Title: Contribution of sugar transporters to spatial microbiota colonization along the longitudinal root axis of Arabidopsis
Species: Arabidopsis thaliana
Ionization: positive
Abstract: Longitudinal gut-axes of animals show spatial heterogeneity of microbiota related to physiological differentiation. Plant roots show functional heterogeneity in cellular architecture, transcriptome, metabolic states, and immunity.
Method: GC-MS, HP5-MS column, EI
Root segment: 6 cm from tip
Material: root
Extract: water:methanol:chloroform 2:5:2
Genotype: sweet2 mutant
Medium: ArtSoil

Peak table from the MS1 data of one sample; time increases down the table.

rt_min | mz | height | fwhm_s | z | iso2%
19.96 | 462.0 | 2.0e3 | 2 | - | -
19.96 | 178.0 | 2.0e3 | 2 | - | -
19.96 | 491.1 | 1.9e3 | 2 | 1 | -
19.96 | 377.1 | 1.8e3 | 2 | - | -
19.96 | 473.0 | 1.7e3 | 2 | 1 | -
19.96 | 405.0 | 1.7e3 | 3 | - | -
19.96 | 278.1 | 1.7e3 | 2 | - | -
19.96 | 310.1 | 1.6e3 | 2 | - | -
19.96 | 310.9 | 1.6e3 | 2 | 1 | -
19.96 | 414.0 | 1.6e3 | 2 | - | -
19.96 | 290.1 | 1.6e3 | 1 | - | -
19.96 | 533.0 | 1.5e3 | 2 | 1 | -
19.96 | 182.0 | 1.5e3 | 2 | - | -
19.96 | 225.0 | 1.4e3 | 2 | 1 | -
19.96 | 505.1 | 9.4e3 | 2 | 1 | 19
19.96 | 399.0 | 6.3e3 | 2 | 1 | -
19.96 | 339.0 | 5.8e3 | 2 | - | -
19.96 | 489.1 | 5.2e3 | 2 | 1 | -
19.96 | 359.1 | 4.7e3 | 2 | - | -
19.96 | 417.0 | 4.6e3 | 2 | 1 | 14
19.96 | 475.0 | 4.3e3 | 2 | 1 | -
19.96 | 403.0 | 4.1e3 | 2 | 1 | -
19.96 | 535.0 | 3.0e3 | 2 | 1 | -
19.96 | 413.1 | 3.0e3 | 2 | - | -
19.96 | 577.2 | 3.0e3 | 2 | 1 | -
19.96 | 353.1 | 2.7e3 | 2 | - | -
19.96 | 126.0 | 2.0e3 | 18 | - | -
19.96 | 477.0 | 1.9e3 | 2 | 1 | 22
19.96 | 285.0 | 1.6e3 | 2 | - | -
19.96 | 176.0 | 1.5e3 | 2 | - | -
19.96 | 487.0 | 1.5e3 | 2 | 1 | -
19.96 | 443.1 | 1.5e3 | 2 | - | -
19.97 | 125.0 | 1.7e3 | 3 | - | -
19.97 | 387.0 | 1.5e3 | 2 | 1 | 28
19.97 | 270.0 | 2.8e3 | 3 | - | -
19.98 | 197.0 | 7.0e3 | 2 | 1 | -
20.01 | 70.0 | 2.5e3 | 2 | - | -
20.01 | 98.0 | 2.5e3 | 2 | - | -
20.01 | 84.0 | 2.2e3 | 2 | - | -
20.01 | 139.0 | 2.1e3 | 2 | - | -
20.01 | 146.1 | 1.4e3 | 4 | - | -
20.01 | 201.1 | 6.8e3 | 2 | - | -
20.01 | 329.2 | 4.3e3 | 2 | - | -
20.01 | 71.1 | 4.0e3 | 2 | - | -
20.01 | 111.1 | 3.8e3 | 2 | - | -
20.01 | 213.1 | 3.6e3 | 2 | 1 | -
20.01 | 95.0 | 3.4e3 | 2 | - | -
20.01 | 202.1 | 1.8e3 | 2 | - | -
20.01 | 314.1 | 1.8e3 | 2 | - | -
20.01 | 123.0 | 1.7e3 | 2 | - | -
20.01 | 185.0 | 1.3e3 | 2 | - | -
20.01 | 172.0 | 1.3e3 | 2 | - | -
20.02 | 313.2 | 4.7e3 | 2 | - | -
20.02 | 83.0 | 4.7e3 | 2 | - | -
20.02 | 247.1 | 3.4e3 | 2 | - | -
20.02 | 82.0 | 2.1e3 | 3 | - | -
20.02 | 112.0 | 1.9e3 | 2 | - | -
20.02 | 297.1 | 1.7e3 | 2 | 1 | -
20.02 | 469.3 | 1.3e3 | 1 | 1 | -
20.09 | 159.0 | 3.8e3 | 2 | - | -
20.09 | 84.0 | 2.5e3 | 2 | - | -
20.09 | 123.0 | 2.1e3 | 2 | - | -
20.09 | 137.0 | 1.5e3 | 2 | - | -
20.10 | 117.0 | 7.8e3 | 3 | 1 | -
20.10 | 313.2 | 7.6e3 | 2 | 1 | 15
20.10 | 97.0 | 5.3e3 | 3 | - | -
20.10 | 213.1 | 5.1e3 | 2 | 1 | -
20.10 | 145.0 | 4.5e3 | 2 | - | -
20.10 | 98.0 | 4.2e3 | 2 | - | -
20.10 | 143.0 | 4.2e3 | 2 | 1 | -
20.10 | 70.1 | 3.9e3 | 2 | - | -
20.10 | 113.0 | 3.2e3 | 2 | - | -
20.10 | 82.0 | 2.9e3 | 2 | - | -
20.10 | 231.1 | 2.6e3 | 2 | - | -
20.10 | 131.0 | 9.6e3 | 2 | - | -
20.10 | 201.1 | 9.4e3 | 2 | 1 | -
20.10 | 83.1 | 6.9e3 | 2 | - | -
20.10 | 329.2 | 6.5e3 | 2 | 1 | -
20.10 | 71.1 | 6.1e3 | 2 | - | -
20.10 | 95.1 | 4.4e3 | 2 | - | -
20.10 | 247.1 | 3.5e3 | 2 | 1 | -
20.10 | 157.0 | 3.2e3 | 2 | - | -
20.10 | 81.0 | 3.2e3 | 3 | - | -
20.10 | 139.1 | 3.1e3 | 2 | - | -
20.10 | 91.0 | 3.0e3 | 3 | - | -
20.10 | 173.0 | 2.9e3 | 2 | - | -
20.10 | 229.1 | 2.8e3 | 2 | - | -
20.10 | 109.0 | 2.8e3 | 2 | - | -
20.10 | 172.0 | 2.7e3 | 2 | - | -
20.10 | 130.0 | 2.2e3 | 2 | - | -
20.10 | 215.1 | 2.2e3 | 2 | - | -
20.10 | 228.1 | 2.1e3 | 2 | - | -
20.10 | 297.2 | 2.1e3 | 2 | 1 | -
20.10 | 170.0 | 1.9e3 | 2 | - | -
20.10 | 238.2 | 1.8e3 | 2 | - | -
20.10 | 154.1 | 1.7e3 | 2 | - | -
20.10 | 146.0 | 1.4e3 | 3 | - | -
20.10 | 129.0 | 9.4e3 | 2 | - | -
20.10 | 111.1 | 7.5e3 | 2 | - | -
20.10 | 85.1 | 4.2e3 | 3 | - | -
20.10 | 112.1 | 3.9e3 | 2 | - | -
20.10 | 169.1 | 3.4e3 | 2 | - | -
20.10 | 156.0 | 3.1e3 | 3 | - | -
20.10 | 99.0 | 2.6e3 | 3 | - | -
20.10 | 246.1 | 2.3e3 | 2 | - | -
20.10 | 171.0 | 2.0e3 | 2 | - | -
20.10 | 206.1 | 1.9e3 | 3 | - | -
20.10 | 116.0 | 1.7e3 | 3 | - | -
20.10 | 328.1 | 1.6e3 | 3 | - | -
20.10 | 125.0 | 1.5e3 | 3 | - | -
20.10 | 110.0 | 1.5e3 | 2 | - | -
20.10 | 93.0 | 1.4e3 | 4 | - | -
20.11 | 185.1 | 4.9e3 | 2 | - | -
20.11 | 132.0 | 4.7e3 | 2 | - | -
20.11 | 205.1 | 4.5e3 | 2 | - | -
20.11 | 469.4 | 2.0e3 | 2 | - | -
20.11 | 367.3 | 1.8e3 | 2 | 1 | 22
20.11 | 72.0 | 1.7e3 | 3 | - | -
20.11 | 186.0 | 1.3e3 | 2 | - | -
20.11 | 386.2 | 2.0e3 | 2 | 1 | -
20.11 | 296.2 | 1.7e3 | 1 | - | -
20.11 | 421.1 | 1.7e3 | 2 | 1 | -
20.13 | 363.1 | 1.3e3 | 4 | 1 | 26
20.15 | 197.0 | 1.4e3 | 5 | - | -
20.33 | 369.0 | 1.4e3 | 2 | - | -
20.33 | 221.0 | 5.5e3 | 2 | 1 | 19
20.33 | 295.1 | 2.6e3 | 2 | 1 | 27
20.44 | 361.1 | 1.6e3 | 3 | - | -
20.44 | 356.1 | 1.4e3 | 2 | - | -
20.46 | 399.3 | 1.3e3 | 2 | - | -
20.46 | 315.0 | 1.7e3 | 2 | - | -
20.46 | 377.0 | 1.6e3 | 2 | - | -
20.51 | 361.1 | 2.8e3 | 2 | 1 | -
20.51 | 242.0 | 2.4e3 | 2 | - | -
20.51 | 314.1 | 1.6e3 | 2 | - | -
20.53 | 218.1 | 6.8e3 | 2 | - | -
20.53 | 156.0 | 4.1e3 | 2 | - | -
20.53 | 218.9 | 3.0e3 | 2 | - | -
20.53 | 375.0 | 1.9e3 | 2 | 1 | -
20.53 | 391.0 | 1.4e3 | 2 | 1 | -
20.53 | 310.9 | 1.3e3 | 2 | - | -
20.53 | 451.1 | 7.6e3 | 2 | 1 | 25
20.53 | 373.0 | 4.5e3 | 2 | 1 | -
20.53 | 389.0 | 4.2e3 | 2 | - | -
20.53 | 179.0 | 3.6e3 | 2 | - | -
20.53 | 467.1 | 3.0e3 | 2 | - | -
20.53 | 466.1 | 2.7e3 | 2 | - | -
20.53 | 529.1 | 2.7e3 | 2 | 1 | -
20.53 | 315.0 | 1.8e3 | 3 | - | -
20.53 | 259.0 | 1.5e3 | 2 | 1 | -
20.54 | 390.0 | 2.4e3 | 2 | - | -
20.54 | 187.0 | 2.0e3 | 2 | - | -
20.54 | 348.1 | 1.9e3 | 2 | - | -
20.54 | 468.1 | 1.6e3 | 1 | 1 | -
20.57 | 84.1 | 4.8e3 | 2 | - | -
20.57 | 184.0 | 2.0e3 | 1 | - | -
20.57 | 112.1 | 1.2e4 | 2 | - | -
20.57 | 71.1 | 1.1e4 | 2 | - | -
20.57 | 83.1 | 6.8e3 | 2 | - | -
20.57 | 113.1 | 5.8e3 | 2 | 1 | -
20.57 | 98.0 | 4.6e3 | 2 | - | -
20.57 | 139.1 | 3.3e3 | 2 | - | -
20.57 | 297.2 | 3.1e3 | 2 | 1 | -
20.57 | 82.0 | 2.6e3 | 2 | - | -
20.57 | 203.1 | 2.6e3 | 2 | - | -
20.57 | 166.0 | 2.4e3 | 2 | - | -
20.57 | 125.1 | 2.2e3 | 2 | - | -
20.57 | 111.0 | 2.1e3 | 2 | - | -
20.57 | 158.1 | 2.0e3 | 2 | - | -
20.57 | 72.1 | 1.6e3 | 3 | - | -
20.57 | 143.0 | 4.6e3 | 2 | - | -
20.57 | 157.0 | 1.9e3 | 5 | - | -
20.57 | 101.0 | 1.6e3 | 3 | - | -
20.57 | 121.0 | 1.6e3 | 2 | - | -
20.58 | 361.2 | 7.7e3 | 2 | 1 | 17
20.58 | 202.0 | 2.1e3 | 5 | - | -
20.58 | 117.1 | 6.1e3 | 2 | - | -
20.58 | 116.0 | 2.5e3 | 2 | - | -
20.58 | 161.0 | 2.4e3 | 2 | - | -
20.62 | 155.0 | 1.3e3 | 4 | - | -
20.66 | 243.1 | 1.4e3 | 2 | - | -
20.66 | 361.2 | 9.7e3 | 2 | 1 | 16
20.66 | 206.0 | 1.9e3 | 2 | - | -
20.66 | 271.0 | 1.7e3 | 2 | - | -
20.66 | 169.0 | 1.7e3 | 3 | - | -
20.66 | 333.0 | 1.3e3 | 2 | - | -
20.71 | 129.0 | 4.1e3 | 3 | - | -
20.71 | 132.0 | 4.0e3 | 2 | - | -
20.71 | 425.4 | 3.5e3 | 2 | 1 | 16
20.72 | 117.0 | 7.0e3 | 3 | 1 | -
20.73 | 150.0 | 1.4e3 | 3 | - | -
20.73 | 205.0 | 8.1e3 | 2 | - | -
20.73 | 285.0 | 2.0e3 | 2 | 1 | -
20.73 | 323.0 | 1.5e3 | 2 | - | -
20.73 | 354.0 | 1.5e3 | 2 | - | -
20.73 | 462.9 | 1.4e3 | 2 | - | -
20.74 | 265.0 | 9.7e3 | 2 | - | -
20.74 | 325.0 | 8.9e3 | 2 | 1 | -
20.74 | 279.1 | 7.8e3 | 2 | - | -
20.74 | 131.0 | 6.9e3 | 3 | - | -
